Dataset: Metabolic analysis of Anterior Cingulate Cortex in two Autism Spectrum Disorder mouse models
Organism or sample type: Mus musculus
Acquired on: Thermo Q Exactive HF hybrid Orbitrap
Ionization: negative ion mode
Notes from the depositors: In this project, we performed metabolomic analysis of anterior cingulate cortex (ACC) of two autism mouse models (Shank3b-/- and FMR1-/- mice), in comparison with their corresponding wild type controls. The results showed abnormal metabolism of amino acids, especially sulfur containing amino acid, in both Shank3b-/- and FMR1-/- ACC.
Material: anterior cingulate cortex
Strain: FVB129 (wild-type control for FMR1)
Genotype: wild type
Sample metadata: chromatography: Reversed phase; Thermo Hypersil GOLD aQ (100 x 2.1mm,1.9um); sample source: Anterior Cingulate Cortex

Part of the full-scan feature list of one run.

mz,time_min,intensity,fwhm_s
283.182,8.72,6.9e4,7
215.129,8.73,3.2e5,5
236.036,8.75,1.4e5,6
283.351,8.76,6.9e4,7
115.916,8.76,9.8e4,10
235.912,8.79,1.2e5,6
234.915,8.79,7.7e4,4
255.308,8.79,6.9e4,8
235.988,8.80,1.4e5,5
116.951,8.81,1.5e5,11
235.040,8.81,1.4e5,7
234.908,8.81,6.9e4,2
235.908,8.83,1.8e5,7
382.944,8.84,7.3e4,224
115.944,8.84,2.1e5,3
234.990,8.84,8.8e4,22
115.900,8.86,1.8e5,5
234.914,8.86,9.4e4,5
115.923,8.87,1.9e5,1
234.987,8.87,9.5e4,18
235.906,8.89,1.5e5,6
237.978,8.89,1.3e5,50
115.916,8.89,1.0e5,9
234.908,8.89,9.4e4,6
116.933,8.90,1.4e5,5
115.927,8.90,9.2e4,5
283.350,8.91,6.9e4,6
115.943,8.92,2.0e5,7
116.952,8.92,1.5e5,7
235.987,8.94,1.2e5,3
1239.619,8.94,2.5e5,5
1239.368,8.94,2.1e5,4
235.908,8.95,1.7e5,14
288.219,8.95,1.6e5,5
1239.116,8.95,7.2e4,4
1239.869,8.96,2.2e5,5
1240.120,8.96,1.6e5,5
235.038,8.97,1.4e5,6
235.988,8.97,1.2e5,4
1240.370,8.98,1.3e5,4
234.915,8.98,7.2e4,2
235.905,8.98,1.0e5,3
234.907,8.98,6.9e4,3
185.119,9.00,2.2e5,6
234.911,9.01,1.1e5,6
115.898,9.02,2.2e5,8
116.906,9.02,1.6e5,13
234.989,9.03,7.6e4,8
236.036,9.03,1.5e5,6
1185.600,9.04,1.2e5,5
1185.350,9.04,8.0e4,5
115.944,9.06,1.9e5,2
236.042,9.06,1.6e5,3
1185.850,9.06,1.2e5,4
1186.100,9.06,7.7e4,5
115.899,9.07,2.0e5,2
116.907,9.07,1.4e5,2
235.988,9.07,1.2e5,3
116.934,9.07,7.9e4,8
283.179,9.09,6.8e4,14
116.934,9.09,8.2e4,7
138.020,9.11,6.0e5,6
235.040,9.11,1.4e5,3
235.912,9.12,1.5e5,2
234.989,9.13,8.3e4,6
115.916,9.13,1.0e5,7
283.119,9.15,8.1e4,4
214.145,9.16,3.7e5,4
236.039,9.16,1.7e5,13
283.351,9.16,7.2e4,7
115.917,9.17,9.9e4,2
197.021,9.18,1.1e5,5
115.944,9.18,2.3e5,3
116.952,9.18,1.6e5,4
255.306,9.18,7.0e4,11
160.973,9.18,7.0e4,8
235.906,9.19,1.5e5,1
234.909,9.19,9.0e4,1
234.989,9.20,7.3e4,6
115.916,9.21,1.0e5,2
115.943,9.22,2.2e5,6
115.900,9.22,1.8e5,4
235.912,9.22,1.3e5,7
234.915,9.22,8.2e4,7
115.925,9.24,1.7e5,31
116.933,9.24,1.4e5,6
235.988,9.24,1.2e5,4
234.911,9.24,1.0e5,15
234.989,9.24,7.9e4,7
214.875,9.25,1.2e5,242
383.941,9.26,1.7e5,302
115.917,9.28,8.2e4,5
235.988,9.29,1.1e5,5
116.933,9.29,1.1e5,7
116.933,9.29,9.8e4,8
115.898,9.30,2.3e5,5
235.909,9.30,1.6e5,15
234.990,9.30,7.4e4,5
255.228,9.31,1.5e5,5
115.944,9.32,2.2e5,5
116.953,9.32,1.5e5,4
115.899,9.33,2.2e5,2
116.906,9.33,1.5e5,7
255.160,9.33,7.4e4,16
235.988,9.33,1.2e5,3
236.042,9.36,1.4e5,2
116.907,9.36,1.3e5,2
144.046,9.37,3.2e5,8
173.119,9.37,1.0e5,5
234.989,9.37,7.4e4,4
236.036,9.38,1.3e5,2
115.916,9.38,1.1e5,8
115.898,9.40,2.3e5,7
384.939,9.40,1.7e5,287
116.906,9.40,1.6e5,7
234.989,9.42,7.7e4,4
385.936,9.44,8.6e4,134
159.103,9.45,1.4e5,9
234.989,9.45,7.0e4,6
235.905,9.46,1.2e5,2
234.908,9.46,7.4e4,2
116.951,9.46,1.5e5,3
115.943,9.47,2.4e5,4
234.990,9.49,7.7e4,5
235.912,9.50,1.3e5,4
235.044,9.51,7.0e4,8
115.944,9.52,2.3e5,3
116.952,9.52,1.5e5,3
116.932,9.52,1.3e5,2
235.988,9.52,1.1e5,3
236.041,9.52,1.6e5,7
235.040,9.52,1.5e5,8
235.905,9.52,9.5e4,2
116.905,9.53,1.5e5,2
235.909,9.53,1.5e5,11
115.917,9.54,8.1e4,3
115.944,9.56,2.3e5,1
115.916,9.56,1.1e5,10
115.899,9.57,2.3e5,6
234.913,9.57,9.3e4,4
255.161,9.57,7.4e4,9
234.989,9.58,7.0e4,3
115.916,9.60,9.8e4,2
235.906,9.61,1.3e5,3
234.989,9.62,7.2e4,7
236.037,9.63,1.6e5,4
115.943,9.63,2.4e5,3
116.951,9.63,1.6e5,5
235.987,9.63,1.0e5,2
225.008,9.65,2.1e5,4
115.899,9.65,2.2e5,4
116.953,9.65,1.3e5,4
115.944,9.66,2.4e5,4
115.926,9.66,1.4e5,37
235.988,9.66,1.1e5,4
234.990,9.66,7.4e4,6
115.924,9.66,2.1e5,3
116.933,9.66,1.5e5,3
115.915,9.67,9.7e4,2
922.486,9.68,7.1e4,3
962.765,9.71,9.4e4,2
851.446,9.71,7.6e4,2
236.037,9.72,1.1e5,3
922.611,9.72,9.4e4,5
235.908,9.73,1.4e5,4
234.910,9.73,9.0e4,6
819.873,9.73,8.7e4,5
255.159,9.73,7.6e4,3
160.972,9.75,7.8e4,4
255.308,9.75,7.1e4,4
237.978,9.75,9.4e4,13
160.901,9.76,7.5e4,4
187.134,9.78,2.1e5,4
115.916,9.78,1.2e5,3
255.160,9.78,7.4e4,6
235.988,9.79,1.0e5,6
234.990,9.79,6.9e4,6
115.926,9.80,1.4e5,10
160.974,9.80,7.1e4,3
115.944,9.81,2.5e5,4
264.910,9.81,7.8e4,305
115.899,9.83,2.5e5,4
229.145,9.83,2.2e5,5
234.912,9.83,9.1e4,6
236.043,9.83,8.4e4,1
235.910,9.83,1.5e5,8
115.916,9.83,1.2e5,4
115.943,9.84,2.4e5,7
236.038,9.84,1.5e5,10
169.088,9.85,7.4e4,15
241.055,9.86,1.4e5,4
235.913,9.86,8.0e4,2
236.042,9.86,1.3e5,2
115.916,9.88,1.0e5,3
201.114,9.88,7.8e4,6
234.909,9.88,8.1e4,9
234.990,9.88,7.1e4,3
115.899,9.92,2.4e5,6
235.910,9.92,1.3e5,2
255.162,9.92,7.0e4,3
138.020,9.92,8.0e4,20
115.925,9.93,1.2e5,9
302.234,9.94,9.9e4,5
237.977,9.94,9.0e4,2
116.933,9.95,1.3e5,8
235.907,9.97,1.4e5,2
115.916,9.97,1.1e5,3
115.898,9.97,2.4e5,7
237.978,9.99,9.1e4,8
173.119,10.00,2.8e5,4
115.899,10.00,2.4e5,3
115.944,10.00,2.2e5,2
297.135,10.00,1.2e5,5
235.988,10.02,1.0e5,3
234.990,10.02,6.9e4,6
199.134,10.04,1.9e5,8
115.943,10.04,2.5e5,3
235.040,10.04,1.5e5,3
197.119,10.04,7.0e4,7
115.916,10.05,1.2e5,4
115.899,10.07,2.3e5,4
116.907,10.07,1.4e5,4
255.161,10.07,8.3e4,9
116.933,10.07,1.3e5,4
115.927,10.07,1.0e5,5
221.082,10.08,2.2e5,5
373.022,10.08,9.1e4,4
115.944,10.09,2.4e5,3
116.953,10.09,1.4e5,3
160.974,10.09,7.0e4,8
112.052,10.10,2.6e5,319
447.188,10.15,9.0e4,4
165.041,10.16,5.2e5,4
149.010,10.16,3.1e5,4
115.900,10.17,2.1e5,3
116.932,10.17,1.3e5,3
116.933,10.18,8.0e4,11
116.951,10.19,1.6e5,7
236.037,10.19,1.4e5,10
130.096,10.19,7.7e4,5
115.898,10.20,2.5e5,3
401.089,10.20,7.3e4,4
115.943,10.21,2.7e5,5
235.040,10.21,1.7e5,5
160.972,10.22,7.8e4,10
115.916,10.23,1.4e5,6
116.907,10.23,1.2e5,2
237.978,10.23,9.6e4,9
235.908,10.24,1.3e5,10
255.159,10.24,7.6e4,10
234.910,10.25,8.1e4,10
230.987,10.25,7.0e4,7
116.952,10.27,1.5e5,6
196.135,10.27,8.2e4,4
160.973,10.29,8.0e4,9
115.917,10.29,1.1e5,2
235.905,10.29,1.1e5,3
234.908,10.29,7.1e4,2
236.041,10.30,1.4e5,6
163.077,10.31,1.1e5,7
115.942,10.32,2.3e5,4
116.907,10.33,1.5e5,6
141.093,10.33,1.5e5,16
115.916,10.33,1.2e5,4
235.905,10.34,9.3e4,2
237.978,10.36,1.0e5,44
115.898,10.38,2.6e5,4
116.934,10.38,9.0e4,12
115.916,10.39,1.3e5,3
265.112,10.40,8.7e4,4
255.159,10.40,7.8e4,7
115.927,10.42,1.3e5,2
115.944,10.43,2.6e5,2
116.952,10.43,1.5e5,3
236.038,10.43,1.4e5,10
235.912,10.43,8.5e4,3
160.973,10.43,8.0e4,8
549.105,10.46,7.1e4,4
274.049,10.46,1.3e5,3
236.042,10.46,1.1e5,10
223.029,10.48,1.7e5,4
116.932,10.49,1.4e5,2
115.916,10.50,1.2e5,7
115.899,10.51,2.6e5,7
116.906,10.51,1.6e5,3
235.909,10.51,1.2e5,5
255.161,10.51,7.0e4,7
115.916,10.53,1.2e5,3
115.900,10.54,2.2e5,2
116.907,10.54,1.3e5,2
235.912,10.54,9.9e4,2
160.900,10.54,7.0e4,3
235.906,10.55,8.8e4,3
235.040,10.56,1.8e5,8
115.898,10.57,2.6e5,3
235.909,10.57,1.2e5,3
255.161,10.57,8.0e4,3
234.912,10.57,7.3e4,5
236.037,10.58,9.1e4,1
115.943,10.62,2.5e5,4
116.951,10.62,1.5e5,7
236.039,10.62,1.3e5,11
160.973,10.62,7.7e4,6
115.916,10.63,1.3e5,9
115.899,10.64,2.7e5,4
115.944,10.64,2.3e5,2
116.933,10.64,1.4e5,12
116.907,10.64,1.3e5,1
201.150,10.66,2.1e5,4
255.161,10.66,7.1e4,6
234.910,10.68,7.3e4,2
152.036,10.69,7.1e4,7
160.972,10.70,8.1e4,9
115.943,10.70,2.6e5,4
115.927,10.71,1.4e5,3
533.225,10.71,7.6e4,5
115.898,10.71,2.6e5,1
173.119,10.72,2.3e5,4
115.944,10.73,2.6e5,2
275.187,10.75,8.3e4,4
295.123,10.77,1.0e5,4
116.934,10.78,8.1e4,3
115.898,10.79,2.8e5,8
116.906,10.79,1.6e5,2
234.910,10.79,7.4e4,11
422.241,10.79,7.1e4,5
235.907,10.79,1.1e5,13
255.070,10.80,1.8e5,4
115.916,10.81,1.4e5,12
115.917,10.82,1.2e5,2
116.906,10.82,1.6e5,7
225.150,10.83,1.1e5,4
235.911,10.83,9.3e4,3
255.162,10.83,8.2e4,3
160.901,10.83,7.2e4,3
236.042,10.84,1.1e5,9
342.102,10.84,9.2e4,3
213.150,10.85,2.0e5,10
223.029,10.86,3.0e5,4
115.942,10.86,2.5e5,5
211.135,10.87,7.5e4,6
236.039,10.88,1.2e5,5
255.160,10.91,1.2e5,10
223.134,10.91,7.0e4,5
160.901,10.92,7.4e4,3
160.973,10.93,8.4e4,13
116.905,10.96,1.6e5,3
115.916,10.96,1.1e5,2
205.124,10.96,8.3e4,4
236.097,10.97,1.3e5,4
177.093,10.98,4.1e5,4
369.229,10.99,1.1e5,4
160.901,10.99,7.3e4,3
193.087,11.01,1.1e5,5
115.927,11.01,1.5e5,2
235.910,11.01,1.0e5,18
325.203,11.03,1.8e5,5
116.933,11.03,1.2e5,18
235.906,11.03,8.2e4,5
280.984,11.03,7.3e4,4
115.899,11.05,2.7e5,8
116.907,11.05,1.5e5,4
236.038,11.06,1.1e5,8
115.916,11.07,1.4e5,23
116.924,11.07,6.9e4,15
187.134,11.08,1.4e5,4
188.112,11.08,7.2e4,3
236.079,11.09,8.9e4,4
200.853,11.10,7.0e4,3
115.917,11.13,1.1e5,2
222.078,11.14,2.3e5,5
160.900,11.14,9.3e4,6
236.042,11.14,1.0e5,12
619.262,11.15,9.2e4,4
115.898,11.16,3.0e5,9
324.219,11.16,1.9e5,5
235.988,11.16,6.9e4,3
160.971,11.17,7.0e4,2
142.929,11.18,7.8e4,4
393.196,11.18,7.5e4,8
173.119,11.19,1.3e5,11
209.155,11.20,7.6e4,3
195.103,11.20,7.4e4,7
160.944,11.21,7.4e4,7
235.906,11.21,8.6e4,6
299.027,11.22,1.4e5,4
279.128,11.24,1.1e5,6
160.972,11.25,9.7e4,20
115.944,11.25,3.0e5,6
199.851,11.26,4.3e5,207
115.899,11.26,3.0e5,4
115.945,11.27,2.5e5,3
341.143,11.27,1.1e5,6
391.181,11.28,1.1e5,7
213.150,11.29,1.7e5,9
160.900,11.30,9.5e4,9
255.159,11.30,6.9e4,7
116.935,11.33,8.0e4,4
115.926,11.34,1.6e5,6
160.944,11.34,7.3e4,14
